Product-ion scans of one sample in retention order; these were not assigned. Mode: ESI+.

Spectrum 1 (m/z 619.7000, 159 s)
125.991  5%
269.935  6%
289.941  8%
331.952  12%
351.957  9%
353.953  5%
393.968  26%
395.963  5%
413.973  16%
415.970  13%
455.984  19%
457.980  6%
475.990  20%
477.987  37%
478.980  5%
540.004  100%
541.004  9%
558.013  31%

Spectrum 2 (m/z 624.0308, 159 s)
477.987  6%
540.004  15%
558.014  5%
622.029  100%

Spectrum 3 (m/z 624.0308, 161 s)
477.987  6%
540.004  15%
558.014  5%
622.029  100%

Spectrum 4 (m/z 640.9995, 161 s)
295.190  8%
299.996  8%
318.001  10%
331.959  8%
455.980  11%
456.016  10%
475.996  10%
518.000  7%
521.992  8%
539.999  11%
542.002  9%
562.012  7%
581.943  7%
582.011  13%
602.018  100%
603.019  30%
622.024  7%
637.959  8%

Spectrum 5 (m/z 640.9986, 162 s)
229.017  8%
247.995  7%
265.944  7%
329.013  11%
339.006  9%
353.955  8%
371.956  7%
517.998  35%
538.005  9%
539.999  14%
541.000  9%
582.010  23%
597.972  10%
601.948  8%
602.019  100%
602.111  7%
603.026  20%
637.969  21%

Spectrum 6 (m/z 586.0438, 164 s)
225.019  11%
233.002  11%
265.940  13%
289.951  13%
301.080  14%
303.995  12%
326.404  12%
336.774  11%
371.967  11%
431.191  12%
472.837  13%
475.999  16%
478.008  12%
485.004  20%
507.945  13%
558.015  100%
559.013  32%
586.045  44%

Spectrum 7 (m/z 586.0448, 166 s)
185.029  11%
242.741  10%
269.942  10%
290.924  10%
349.949  10%
354.036  11%
383.748  12%
393.966  11%
413.972  11%
414.730  10%
455.984  17%
475.982  11%
476.028  11%
558.012  100%
558.500  11%
559.009  14%
559.043  16%
586.039  38%

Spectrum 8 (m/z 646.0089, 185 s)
311.004  11%
314.968  10%
326.153  13%
343.008  11%
350.939  10%
355.210  11%
359.171  13%
379.136  10%
382.266  11%
406.064  10%
415.990  11%
445.126  11%
490.250  11%
496.126  11%
572.773  10%
602.014  16%
613.096  10%
644.004  100%

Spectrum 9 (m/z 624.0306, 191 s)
477.987  6%
540.004  13%
558.013  5%
622.029  100%

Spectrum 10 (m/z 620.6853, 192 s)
289.941  7%
290.925  4%
331.952  12%
333.948  5%
351.958  9%
353.953  5%
373.961  4%
393.968  24%
413.974  14%
415.970  16%
455.985  20%
457.981  6%
475.991  24%
477.987  37%
478.986  4%
540.003  100%
541.006  15%
558.014  32%

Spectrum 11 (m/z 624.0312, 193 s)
477.987  5%
540.004  14%
558.014  4%
622.029  100%

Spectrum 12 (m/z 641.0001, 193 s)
269.936  7%
352.941  7%
393.971  6%
455.984  7%
477.984  6%
486.792  6%
492.757  5%
518.004  10%
540.001  9%
540.981  5%
582.013  18%
602.020  100%
603.026  14%
617.964  6%
622.022  6%
637.972  12%
638.008  9%
640.991  12%

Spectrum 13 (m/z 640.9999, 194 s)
184.967  8%
234.939  7%
287.944  8%
449.157  7%
455.984  8%
457.975  8%
459.971  7%
518.004  13%
520.042  11%
521.987  10%
539.998  16%
582.018  16%
602.018  100%
603.023  20%
604.041  12%
622.015  7%
637.970  8%
640.991  14%

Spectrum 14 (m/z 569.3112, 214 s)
155.082  10%
185.085  12%
223.168  11%
225.126  10%
229.071  12%
258.176  10%
259.084  12%
259.968  11%
301.221  14%
304.938  10%
331.227  11%
357.891  10%
367.103  11%
374.890  11%
426.002  10%
442.124  10%
539.249  10%
569.310  100%

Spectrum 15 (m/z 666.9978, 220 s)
540.002  13%
622.024  100%
623.028  16%

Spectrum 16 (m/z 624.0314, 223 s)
477.987  5%
540.004  14%
558.014  4%
622.029  100%

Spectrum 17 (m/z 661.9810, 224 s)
241.291  12%
290.920  13%
295.198  14%
323.226  14%
385.319  13%
386.209  13%
453.219  13%
468.749  14%
470.019  16%
471.058  12%
563.015  17%
580.457  13%
581.138  13%
602.016  100%
603.012  22%
622.025  17%
640.988  18%
659.990  19%

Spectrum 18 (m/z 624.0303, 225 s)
477.987  6%
540.004  15%
558.014  5%
622.029  100%

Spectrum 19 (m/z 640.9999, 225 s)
121.082  6%
249.160  6%
391.733  7%
393.966  8%
455.984  9%
463.000  8%
471.140  6%
497.997  6%
517.995  13%
522.001  7%
582.014  13%
583.000  8%
602.017  100%
603.021  37%
604.017  8%
611.374  7%
622.008  8%
637.983  10%

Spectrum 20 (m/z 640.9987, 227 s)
127.006  6%
371.968  7%
394.961  7%
455.985  8%
461.969  6%
481.513  6%
492.250  6%
497.995  6%
517.293  6%
518.003  14%
534.266  6%
562.000  8%
582.013  19%
602.018  100%
603.019  13%
617.962  8%
631.514  6%
637.976  7%

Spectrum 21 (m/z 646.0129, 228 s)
93.043  10%
175.086  12%
352.941  10%
366.094  9%
384.804  10%
396.195  11%
423.319  10%
436.956  10%
471.429  10%
475.144  9%
490.104  9%
515.274  9%
558.077  10%
580.168  10%
619.827  10%
620.996  9%
644.007  100%
644.168  9%

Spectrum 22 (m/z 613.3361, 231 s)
133.099  9%
148.059  8%
184.977  9%
230.856  8%
230.907  8%
298.371  12%
325.019  11%
355.901  9%
362.138  9%
372.074  9%
383.078  10%
457.464  8%
465.200  9%
474.832  10%
495.930  11%
543.119  10%
558.007  11%
613.335  100%

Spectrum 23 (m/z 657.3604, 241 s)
207.956  8%
255.119  9%
297.205  8%
336.945  10%
349.046  10%
367.027  10%
380.201  8%
412.817  9%
432.009  8%
433.130  10%
473.118  9%
498.191  11%
507.336  10%
591.331  8%
602.016  22%
622.042  10%
622.671  11%
657.362  100%

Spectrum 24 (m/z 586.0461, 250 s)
140.046  14%
148.972  14%
198.056  14%
255.052  14%
264.096  16%
303.115  16%
332.937  18%
345.172  14%
364.943  16%
384.231  14%
405.035  16%
455.984  40%
466.196  14%
477.031  15%
558.009  100%
559.015  32%
584.328  24%
586.042  32%

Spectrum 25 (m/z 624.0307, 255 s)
477.987  5%
540.004  11%
558.014  4%
622.029  100%

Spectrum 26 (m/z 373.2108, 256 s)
128.982  47%
135.007  58%
171.949  59%
173.975  47%
202.088  49%
204.969  57%
233.075  45%
247.930  100%
289.945  50%
290.981  50%
295.812  47%
298.992  50%
308.995  46%
313.208  63%
327.961  55%
331.963  61%
332.929  62%
333.945  53%

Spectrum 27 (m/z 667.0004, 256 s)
152.057  5%
330.009  4%
444.120  4%
455.989  8%
477.983  6%
540.005  13%
541.003  5%
558.019  6%
622.026  100%
623.027  19%
624.047  4%

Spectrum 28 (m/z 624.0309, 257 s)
477.988  6%
540.004  14%
558.014  4%
622.029  100%

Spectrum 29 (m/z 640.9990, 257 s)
167.999  9%
197.109  9%
234.114  10%
277.987  9%
295.190  12%
393.968  15%
435.986  11%
455.983  18%
518.002  9%
522.016  14%
562.005  11%
582.016  23%
583.012  13%
602.021  100%
603.014  26%
637.966  10%
638.967  9%
640.997  12%

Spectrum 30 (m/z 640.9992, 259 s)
110.071  9%
157.134  11%
216.042  8%
290.927  9%
339.878  9%
352.014  10%
373.971  9%
453.100  9%
455.984  10%
538.082  9%
562.000  16%
582.014  12%
600.960  9%
602.019  100%
603.019  26%
619.952  14%
623.068  9%
638.630  10%

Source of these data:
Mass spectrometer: maXis
This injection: method: aqueous extract, maXis; run type: blank
Study: Human dataset
Repository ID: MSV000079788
